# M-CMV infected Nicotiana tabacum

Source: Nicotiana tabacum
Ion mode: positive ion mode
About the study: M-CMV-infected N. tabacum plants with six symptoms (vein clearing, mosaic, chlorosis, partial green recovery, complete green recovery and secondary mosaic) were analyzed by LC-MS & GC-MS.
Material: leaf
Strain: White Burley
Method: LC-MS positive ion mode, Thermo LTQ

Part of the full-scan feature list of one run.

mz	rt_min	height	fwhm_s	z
292.3	3.61	1.8e4	5	-
371.0	3.61	1.7e4	3	-
361.3	3.61	1.6e4	2	-
333.2	3.61	1.6e4	2	-
254.2	3.61	1.5e4	4	-
533.6	3.61	1.5e4	2	-
438.5	3.61	1.3e4	1	-
532.4	3.61	1.3e4	3	-
268.1	3.61	1.2e4	4	-
452.2	3.61	1.2e4	4	-
413.3	3.61	4.5e4	2	-
405.2	3.61	3.9e4	4	-
594.1	3.61	3.6e4	2	-
610.2	3.61	2.8e4	1	-
375.3	3.61	2.8e4	2	-
593.2	3.61	2.8e4	2	-
178.2	3.61	2.4e4	3	-
293.4	3.61	2.4e4	3	-
616.3	3.61	2.3e4	3	1
715.7	3.61	2.3e4	2	-
226.2	3.61	2.2e4	5	-
443.7	3.61	2.1e4	2	-
341.4	3.61	1.8e4	3	-
320.4	3.61	1.8e4	5	-
538.2	3.61	1.6e4	3	-
339.4	3.61	1.5e4	2	-
451.3	3.61	1.5e4	4	-
452.6	3.61	1.5e4	4	-
428.8	3.61	1.5e4	3	1
314.2	3.61	1.4e4	4	-
592.4	3.61	1.4e4	3	-
436.3	3.61	1.4e4	2	-
651.4	3.61	1.3e4	3	-
476.5	3.61	1.3e4	2	-
458.2	3.61	1.3e4	5	-
614.1	3.61	1.2e4	3	-
289.2	3.61	1.2e4	5	-
459.4	3.61	1.2e4	11	-
397.5	3.61	1.2e4	4	-
340.4	3.61	1.1e4	4	-
497.4	3.61	1.1e4	3	-
409.3	3.61	1.1e4	4	-
345.4	3.61	1.1e4	6	-
474.4	3.61	1.1e4	6	-
737.4	3.61	1.1e4	3	1
369.4	3.61	1.0e4	3	-
482.3	3.62	6.0e4	2	-
444.9	3.62	3.3e4	3	-
98.9	3.62	1.9e4	52	-
140.1	3.62	1.8e4	2	-
481.6	3.62	1.6e4	4	-
298.2	3.62	1.5e4	6	-
467.0	3.62	1.5e4	3	-
429.2	3.62	1.4e4	2	-
175.2	3.62	1.4e4	2	-
119.0	3.62	1.2e4	25	-
134.2	3.63	6.1e4	4	-
174.2	3.63	5.8e4	2	-
297.3	3.63	1.3e4	6	-
357.4	3.63	5.4e4	2	-
285.3	3.63	2.8e4	2	-
863.6	3.63	2.3e4	2	1
335.2	3.63	2.2e4	3	-
260.2	3.63	1.3e4	2	-
722.6	3.64	2.6e4	2	1
753.2	3.64	1.7e4	2	-
245.3	3.64	1.2e4	2	-
225.2	3.65	3.1e4	4	-
242.1	3.65	1.9e4	2	-
343.3	3.65	1.7e4	3	-
303.4	3.65	1.3e4	6	-
294.3	3.65	1.1e4	3	-
300.2	3.65	1.3e4	3	-
364.3	3.65	1.2e4	7	-
327.3	3.66	3.0e4	2	-
299.2	3.66	2.1e4	3	-
148.1	3.66	1.4e4	32	-
306.3	3.67	5.5e4	2	1
750.4	3.68	2.4e4	3	1
325.4	3.68	1.4e4	6	-
755.6	3.68	1.2e4	3	-
411.4	3.68	2.4e4	2	-
541.3	3.68	1.9e4	2	-
485.5	3.68	1.4e4	3	-
356.3	3.68	1.3e4	5	-
542.4	3.68	1.2e4	5	-
334.2	3.68	1.1e4	3	-
845.4	3.69	2.5e4	3	-
388.2	3.69	1.9e4	3	-
378.2	3.69	1.9e4	2	-
354.3	3.69	1.4e4	6	-
478.2	3.69	1.2e4	5	-
379.3	3.70	3.0e4	2	-
518.6	3.70	1.8e4	6	-
936.7	3.70	1.5e4	3	-
686.3	3.70	2.3e4	3	1
472.4	3.70	1.3e4	4	-
145.1	3.71	2.5e4	4	-
162.0	3.71	2.3e4	3	-
241.2	3.71	1.5e4	4	-
276.2	3.71	1.4e4	4	-
477.4	3.71	1.0e4	9	-
272.0	3.72	1.9e4	8	-
659.3	3.72	1.7e4	2	1
350.4	3.74	2.0e4	2	1
468.2	3.74	1.4e4	2	-
473.4	3.74	1.1e4	7	-
370.3	3.74	1.8e4	4	-
365.4	3.74	1.7e4	3	-
828.2	3.74	1.3e4	3	-
874.9	3.74	1.3e4	3	-
544.5	3.74	1.2e4	3	-
209.1	3.75	2.7e4	3	-
360.2	3.75	2.0e4	2	-
317.4	3.75	1.8e4	2	-
545.5	3.75	1.4e4	2	1
762.7	3.75	1.1e4	5	1
521.5	3.76	3.1e4	2	-
455.6	3.76	1.6e4	8	-
401.4	3.76	3.8e4	2	-
176.1	3.76	1.8e4	5	-
861.6	3.77	3.9e4	2	1
270.2	3.77	2.9e4	2	-
821.3	3.77	1.9e4	3	-
348.3	3.77	1.2e4	4	-
275.2	3.77	1.1e4	4	-
402.1	3.77	1.0e4	4	-
838.6	3.78	6.1e4	3	-
345.3	3.78	1.5e4	2	-
373.5	3.78	1.2e4	3	-
404.2	3.78	1.1e4	4	-
860.7	3.78	1.1e4	2	-
236.2	3.79	4.6e4	3	-
493.4	3.79	2.7e4	2	1
331.3	3.79	1.6e4	4	-
352.3	3.79	1.2e4	3	-
294.2	3.79	1.1e4	3	-
578.7	3.79	1.1e4	4	-
492.4	3.80	2.9e4	2	-
451.3	3.80	2.5e4	2	1
362.2	3.80	1.4e4	2	-
916.7	3.80	1.1e4	3	-
296.1	3.80	1.8e4	7	-
226.1	3.80	1.6e4	4	-
269.3	3.80	1.6e4	5	-
823.4	3.80	1.5e4	3	-
225.1	3.81	3.7e4	3	-
264.2	3.81	1.2e4	5	-
384.3	3.81	1.1e4	5	-
315.4	3.82	1.6e4	4	-
490.5	3.82	1.0e4	3	-
774.7	3.83	3.2e4	2	1
423.5	3.83	2.5e4	2	1
856.3	3.83	2.1e4	3	-
463.3	3.83	1.3e4	14	-
312.3	3.83	1.1e4	4	-
534.1	3.83	2.0e4	3	-
313.0	3.83	1.7e4	3	-
482.3	3.83	1.2e4	4	-
149.1	3.84	4.4e4	3	-
283.2	3.84	1.5e4	3	-
298.1	3.84	1.4e4	3	-
273.3	3.85	1.2e4	4	-
258.1	3.85	1.9e4	4	-
251.2	3.85	1.7e4	3	-
406.2	3.85	1.3e4	3	-
956.7	3.85	1.3e4	5	-
346.3	3.85	1.1e4	4	-
378.2	3.86	3.9e4	2	1
377.2	3.86	2.8e4	2	-
361.3	3.86	2.7e4	2	-
376.2	3.86	2.0e4	3	-
360.3	3.86	1.8e4	2	-
383.3	3.86	1.7e4	2	-
382.4	3.86	1.6e4	3	-
956.1	3.86	1.4e4	4	-
345.3	3.86	1.3e4	3	-
263.2	3.86	1.3e4	4	-
367.3	3.86	1.0e4	2	-
319.2	3.87	5.1e4	2	1
259.1	3.87	3.5e4	2	1
188.1	3.87	2.1e4	9	-
389.4	3.88	3.1e4	3	-
390.4	3.88	2.2e4	2	-
335.3	3.88	1.2e4	3	-
398.4	3.88	1.2e4	2	-
86.4	3.88	2.1e4	3	-
445.3	3.88	2.0e4	3	-
92.2	3.88	1.3e4	4	-
742.6	3.88	1.1e4	5	-
837.9	3.88	1.0e4	4	-
821.2	3.89	5.8e4	3	-
843.5	3.89	2.6e4	2	1
397.4	3.89	1.5e4	3	-
822.3	3.90	5.0e4	3	-
823.3	3.90	4.3e4	2	1
179.3	3.90	2.5e4	7	-
336.3	3.90	1.4e4	2	-
80.2	3.90	1.1e4	4	-
845.5	3.90	1.1e4	2	-
